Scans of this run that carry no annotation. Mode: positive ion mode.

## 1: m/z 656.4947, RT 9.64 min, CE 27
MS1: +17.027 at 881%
(184.072, 14);(266.736, 6);(301.211, 9);(302.215, 11);(317.206, 11);(318.210, 9);(318.940, 6);(319.221, 24);(320.226, 28);(337.272, 9);(338.276, 8);(368.082, 6);(375.247, 18);(376.251, 30);(406.958, 6);(652.688, 8);(656.489, 999).

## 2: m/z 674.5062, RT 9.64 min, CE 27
(184.072, 999);(185.075, 161);(674.500, 276).

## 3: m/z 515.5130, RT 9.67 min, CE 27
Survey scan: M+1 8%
(256.236, 5);(256.262, 43);(257.236, 5);(257.265, 99);(258.268, 87);(259.271, 31);(283.261, 19);(284.264, 66);(285.267, 82);(285.294, 6);(286.270, 44);(286.298, 6);(515.510, 999).

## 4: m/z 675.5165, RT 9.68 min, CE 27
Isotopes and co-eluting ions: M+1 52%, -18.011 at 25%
(75.056, 29);(75.059, 11);(184.072, 206);(185.076, 56);(186.076, 22);(321.237, 13);(337.232, 87);(377.263, 14);(393.258, 34);(675.512, 999).

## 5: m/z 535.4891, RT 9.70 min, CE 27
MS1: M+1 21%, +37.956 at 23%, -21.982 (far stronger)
(256.261, 272);(257.265, 284);(284.293, 13);(285.296, 17);(535.485, 999).

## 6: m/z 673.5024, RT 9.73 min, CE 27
(184.072, 999);(673.496, 256).

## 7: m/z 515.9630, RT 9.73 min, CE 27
(256.262, 428);(257.265, 999);(258.268, 787);(259.271, 294);(275.276, 42);(283.261, 220);(284.264, 636);(285.267, 790);(285.297, 50);(286.270, 445);(286.297, 45).

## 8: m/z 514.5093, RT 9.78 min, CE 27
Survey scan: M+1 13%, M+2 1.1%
(228.231, 11);(229.234, 13);(256.262, 68);(257.265, 110);(258.268, 58);(283.261, 40);(284.265, 87);(285.268, 64);(285.294, 6);(312.296, 10);(313.299, 9);(514.507, 999).

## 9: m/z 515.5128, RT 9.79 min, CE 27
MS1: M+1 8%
(228.231, 7);(229.234, 10);(230.237, 8);(256.262, 39);(257.265, 80);(258.268, 71);(259.271, 28);(283.261, 17);(284.264, 53);(285.267, 71);(286.270, 36);(312.295, 7);(313.299, 11);(314.301, 7);(515.509, 999).

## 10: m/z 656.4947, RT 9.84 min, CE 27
(120.965, 15);(133.100, 7);(148.814, 8);(148.822, 10);(148.830, 10);(148.840, 23);(148.849, 12);(148.858, 13);(148.867, 10);(164.007, 36);(319.222, 97);(320.225, 78);(327.287, 16);(369.261, 9);(375.248, 40);(376.251, 43);(514.454, 9);(515.459, 145);(533.469, 13);(613.435, 60);(649.330, 7);(656.490, 999).

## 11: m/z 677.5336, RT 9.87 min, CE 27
(184.072, 999);(185.076, 296);(186.076, 130);(677.527, 205).

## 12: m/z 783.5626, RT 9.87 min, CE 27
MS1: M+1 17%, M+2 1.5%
(184.072, 999);(185.076, 340);(186.076, 234).

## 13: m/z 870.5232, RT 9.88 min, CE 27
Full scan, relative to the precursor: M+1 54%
(86.096, 100);(146.981, 311);(597.483, 159);(619.465, 999);(743.457, 493);(802.530, 508).

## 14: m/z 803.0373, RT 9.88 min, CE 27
(86.096, 151);(146.981, 547);(184.072, 117);(597.484, 189);(619.466, 999);(620.469, 235);(743.458, 250);(744.461, 70).

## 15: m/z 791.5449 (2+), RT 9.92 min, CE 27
(86.096, 54);(146.981, 98);(184.072, 999);(597.483, 43);(619.465, 343);(620.469, 53);(743.457, 183);(744.461, 45);(780.548, 105);(802.530, 233);(803.533, 52).

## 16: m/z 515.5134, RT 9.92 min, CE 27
(228.230, 10);(229.234, 27);(230.236, 12);(256.262, 37);(257.265, 85);(258.268, 69);(259.271, 21);(283.261, 16);(284.264, 57);(285.267, 73);(286.270, 33);(312.295, 12);(313.298, 21);(314.302, 10);(515.509, 999).

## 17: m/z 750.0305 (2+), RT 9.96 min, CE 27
(86.096, 173);(146.981, 286);(148.836, 64);(148.847, 64);(173.501, 86);(184.072, 74);(514.456, 767);(515.459, 83);(561.484, 154);(567.434, 86);(597.484, 108);(619.465, 818);(620.469, 128);(638.447, 999);(639.451, 131);(691.427, 57);(697.520, 623);(698.526, 86);(743.457, 426);(744.459, 84);(802.530, 481);(803.533, 126).

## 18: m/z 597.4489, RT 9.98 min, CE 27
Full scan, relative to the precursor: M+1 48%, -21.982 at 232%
(81.069, 33);(95.085, 48);(109.101, 34);(279.230, 71);(280.233, 69);(299.256, 47);(300.259, 51);(317.206, 792);(562.486, 34);(597.444, 999).

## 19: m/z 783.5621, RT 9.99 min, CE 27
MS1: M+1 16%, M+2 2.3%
(184.072, 999);(185.075, 341);(186.076, 232).

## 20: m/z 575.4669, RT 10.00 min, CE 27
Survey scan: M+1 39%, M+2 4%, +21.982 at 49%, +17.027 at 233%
(81.069, 116);(83.085, 63);(95.085, 184);(97.101, 133);(99.080, 137);(107.085, 65);(109.101, 68);(119.085, 61);(121.100, 62);(125.095, 199);(133.100, 112);(135.116, 74);(151.111, 132);(161.131, 206);(171.100, 82);(179.142, 106);(189.111, 195);(259.204, 57);(277.214, 354);(295.224, 102);(319.222, 194);(575.459, 999).

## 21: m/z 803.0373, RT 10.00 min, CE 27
(86.096, 143);(146.981, 550);(184.072, 176);(597.484, 178);(619.465, 999);(620.469, 235);(743.457, 253);(744.461, 70).

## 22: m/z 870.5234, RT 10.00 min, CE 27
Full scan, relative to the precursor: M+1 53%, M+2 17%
(86.096, 101);(146.981, 320);(597.484, 133);(619.465, 999);(743.457, 513);(802.530, 486).

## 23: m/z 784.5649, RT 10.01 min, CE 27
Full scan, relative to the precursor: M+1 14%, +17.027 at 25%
(184.072, 999);(185.075, 349);(186.076, 344);(187.080, 78);(599.499, 258).

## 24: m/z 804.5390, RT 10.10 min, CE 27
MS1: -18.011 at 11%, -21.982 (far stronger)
(86.096, 67);(146.981, 145);(184.072, 999);(599.490, 42);(620.469, 61);(621.472, 217);(745.464, 75);(804.534, 46).

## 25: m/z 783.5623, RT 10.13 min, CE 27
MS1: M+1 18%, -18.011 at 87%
(184.072, 999);(185.076, 330);(186.076, 232).

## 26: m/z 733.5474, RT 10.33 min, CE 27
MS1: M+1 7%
(184.072, 999);(185.076, 360);(186.076, 267).

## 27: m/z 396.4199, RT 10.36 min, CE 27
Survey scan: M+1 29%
(228.230, 15);(396.417, 999).

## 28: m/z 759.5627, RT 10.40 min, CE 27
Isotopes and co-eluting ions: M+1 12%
(184.072, 999);(185.076, 331);(186.076, 240).

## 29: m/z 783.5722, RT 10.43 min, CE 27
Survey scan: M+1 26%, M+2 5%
(184.072, 999);(185.075, 126).

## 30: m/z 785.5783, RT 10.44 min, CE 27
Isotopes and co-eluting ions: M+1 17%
(184.072, 999);(185.075, 353);(186.076, 252).

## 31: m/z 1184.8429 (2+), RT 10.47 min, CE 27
(86.096, 71);(146.981, 94);(173.501, 53);(184.072, 999);(599.499, 44);(621.481, 291);(622.485, 76);(745.473, 219);(746.476, 65);(782.564, 199);(783.566, 61);(804.546, 359);(805.549, 126).

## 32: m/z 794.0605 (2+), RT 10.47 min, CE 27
(86.096, 60);(146.981, 105);(184.072, 999);(621.481, 267);(622.485, 96);(745.473, 174);(746.477, 66);(782.565, 106);(783.568, 44);(804.546, 211);(805.550, 87).

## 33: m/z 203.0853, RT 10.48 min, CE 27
(79.417, 125);(93.202, 132);(173.497, 999);(173.506, 289).

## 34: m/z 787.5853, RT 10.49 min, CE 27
(86.096, 45);(95.085, 53);(184.072, 999);(185.076, 490);(186.076, 596);(187.080, 192);(188.081, 64);(601.515, 118);(602.518, 868).

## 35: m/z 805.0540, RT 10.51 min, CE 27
(86.096, 144);(146.981, 559);(465.234, 54);(599.499, 196);(600.503, 42);(621.481, 999);(622.484, 218);(745.473, 281);(746.476, 73).

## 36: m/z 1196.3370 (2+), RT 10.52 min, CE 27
(86.096, 157);(146.981, 339);(173.498, 51);(599.497, 125);(600.502, 41);(621.481, 883);(622.484, 460);(623.487, 79);(745.473, 632);(746.476, 394);(747.481, 52);(804.546, 999);(805.549, 688);(806.549, 98).

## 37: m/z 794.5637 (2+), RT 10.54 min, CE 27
(86.096, 56);(146.981, 107);(184.072, 999);(185.076, 80);(621.481, 189);(622.484, 177);(745.473, 108);(746.476, 122);(782.564, 64);(783.567, 76);(804.546, 127);(805.550, 148).

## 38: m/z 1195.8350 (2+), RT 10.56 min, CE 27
(86.096, 94);(146.981, 249);(173.499, 60);(599.499, 95);(621.481, 821);(622.484, 220);(745.472, 639);(746.476, 189);(804.546, 999);(805.549, 317);(806.552, 48).

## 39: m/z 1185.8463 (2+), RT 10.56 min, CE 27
(86.096, 72);(146.981, 99);(184.072, 999);(185.076, 86);(621.481, 204);(622.484, 143);(623.488, 47);(745.472, 139);(746.476, 126);(747.479, 41);(782.563, 106);(783.567, 111);(784.570, 42);(804.546, 224);(805.549, 221);(806.552, 76).

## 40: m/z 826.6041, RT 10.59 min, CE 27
(184.072, 999);(782.564, 83).

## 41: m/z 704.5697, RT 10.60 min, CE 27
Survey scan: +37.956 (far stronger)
(184.072, 999);(185.076, 336);(186.076, 256);(563.489, 195);(575.499, 226).

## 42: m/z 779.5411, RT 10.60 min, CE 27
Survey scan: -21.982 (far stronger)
(86.096, 148);(146.981, 569);(184.072, 135);(574.488, 212);(590.521, 131);(595.466, 128);(596.469, 999);(720.461, 335);(779.535, 276).

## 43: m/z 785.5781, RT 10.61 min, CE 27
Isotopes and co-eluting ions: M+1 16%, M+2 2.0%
(184.072, 999);(185.075, 344);(186.076, 248).

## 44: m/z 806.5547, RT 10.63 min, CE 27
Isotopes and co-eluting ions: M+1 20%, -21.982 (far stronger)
(86.096, 151);(146.981, 434);(184.072, 999);(600.503, 41);(601.505, 142);(621.481, 85);(622.484, 216);(623.487, 718);(746.476, 44);(747.479, 243);(806.552, 182).

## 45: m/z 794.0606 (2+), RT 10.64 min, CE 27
(86.096, 57);(146.981, 106);(184.072, 999);(599.499, 41);(621.481, 267);(622.484, 95);(745.473, 165);(746.476, 69);(782.564, 97);(783.568, 41);(804.546, 212);(805.549, 94).

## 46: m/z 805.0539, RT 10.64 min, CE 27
(86.096, 149);(146.981, 563);(465.234, 42);(599.499, 196);(621.481, 999);(622.484, 219);(745.473, 280);(746.476, 72).

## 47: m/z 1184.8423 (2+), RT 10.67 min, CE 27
(86.096, 71);(146.981, 98);(184.072, 999);(621.481, 282);(622.484, 76);(745.472, 230);(746.476, 60);(782.564, 201);(783.568, 69);(804.545, 382);(805.549, 131).

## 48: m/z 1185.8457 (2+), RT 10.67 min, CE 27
(86.096, 78);(146.981, 87);(184.072, 999);(185.075, 85);(621.481, 206);(622.484, 159);(623.486, 42);(745.472, 142);(746.476, 129);(782.564, 108);(783.567, 113);(784.570, 44);(804.546, 214);(805.549, 227);(806.551, 83).

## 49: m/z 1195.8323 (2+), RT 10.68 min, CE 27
(86.096, 111);(146.981, 236);(563.224, 367);(564.227, 273);(599.499, 112);(619.286, 158);(620.289, 172);(621.481, 845);(622.484, 187);(675.348, 204);(676.352, 221);(729.285, 280);(730.289, 322);(731.410, 176);(732.413, 274);(745.473, 647);(746.476, 159);(785.346, 105);(786.351, 169);(804.546, 999);(805.549, 289);(842.413, 80).

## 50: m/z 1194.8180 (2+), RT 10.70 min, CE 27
(146.981, 52);(173.497, 53);(219.173, 71);(259.167, 48);(563.223, 999);(619.285, 601);(621.481, 201);(675.348, 650);(711.276, 46);(729.285, 963);(731.410, 726);(745.472, 182);(785.347, 486);(787.472, 191);(804.546, 328);(841.409, 206);(843.534, 160);(897.472, 84);(899.597, 177).

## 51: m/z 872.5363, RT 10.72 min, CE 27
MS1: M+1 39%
(86.096, 89);(146.981, 351);(599.499, 173);(621.481, 999);(745.472, 549);(804.545, 587).

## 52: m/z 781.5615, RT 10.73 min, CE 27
(184.072, 999);(185.075, 58).

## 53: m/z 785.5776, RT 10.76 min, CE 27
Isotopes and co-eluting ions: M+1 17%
(184.072, 999);(185.075, 336);(186.076, 242).

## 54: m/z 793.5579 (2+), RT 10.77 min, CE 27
(86.096, 56);(146.981, 115);(184.072, 999);(599.499, 44);(604.534, 70);(610.485, 40);(621.481, 307);(622.485, 43);(745.473, 183);(782.564, 118);(804.546, 252);(805.549, 48).

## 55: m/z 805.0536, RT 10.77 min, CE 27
(86.096, 145);(146.981, 566);(465.235, 45);(599.500, 195);(621.482, 999);(622.485, 207);(745.473, 277);(746.477, 71).

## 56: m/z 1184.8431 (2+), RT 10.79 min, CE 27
(86.096, 88);(146.981, 102);(184.072, 999);(599.500, 45);(621.481, 308);(622.484, 79);(745.473, 231);(746.477, 67);(782.564, 209);(783.568, 55);(804.546, 392);(805.549, 129).

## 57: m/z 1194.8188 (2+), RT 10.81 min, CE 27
(146.981, 46);(173.497, 54);(219.173, 72);(563.223, 999);(619.286, 589);(621.480, 203);(675.348, 699);(711.273, 55);(729.285, 954);(731.410, 788);(745.472, 177);(785.347, 477);(787.472, 170);(804.545, 302);(841.410, 149);(843.535, 152);(897.469, 54);(899.597, 172).

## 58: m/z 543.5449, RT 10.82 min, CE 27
(256.262, 31);(257.265, 63);(258.268, 51);(259.271, 17);(283.261, 7);(284.265, 20);(284.292, 11);(285.268, 24);(285.296, 30);(286.271, 10);(286.299, 26);(287.302, 10);(311.292, 11);(312.296, 38);(313.299, 57);(314.301, 30);(543.541, 999).

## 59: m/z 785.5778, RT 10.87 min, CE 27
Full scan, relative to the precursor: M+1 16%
(184.072, 999);(185.075, 338);(186.076, 238).

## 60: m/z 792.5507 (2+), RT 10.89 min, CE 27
(146.981, 66);(184.072, 116);(603.531, 999);(609.481, 220);(733.473, 174);(792.545, 190).

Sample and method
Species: Helicoverpa armigera
MS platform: Thermo Fusion Tribrid Orbitrap
Medium: artificial diet
Material: whole larvae
Treatment: artificial diet (control)
Time: early response (0.5-6 h)
Method: positive mode
Sample: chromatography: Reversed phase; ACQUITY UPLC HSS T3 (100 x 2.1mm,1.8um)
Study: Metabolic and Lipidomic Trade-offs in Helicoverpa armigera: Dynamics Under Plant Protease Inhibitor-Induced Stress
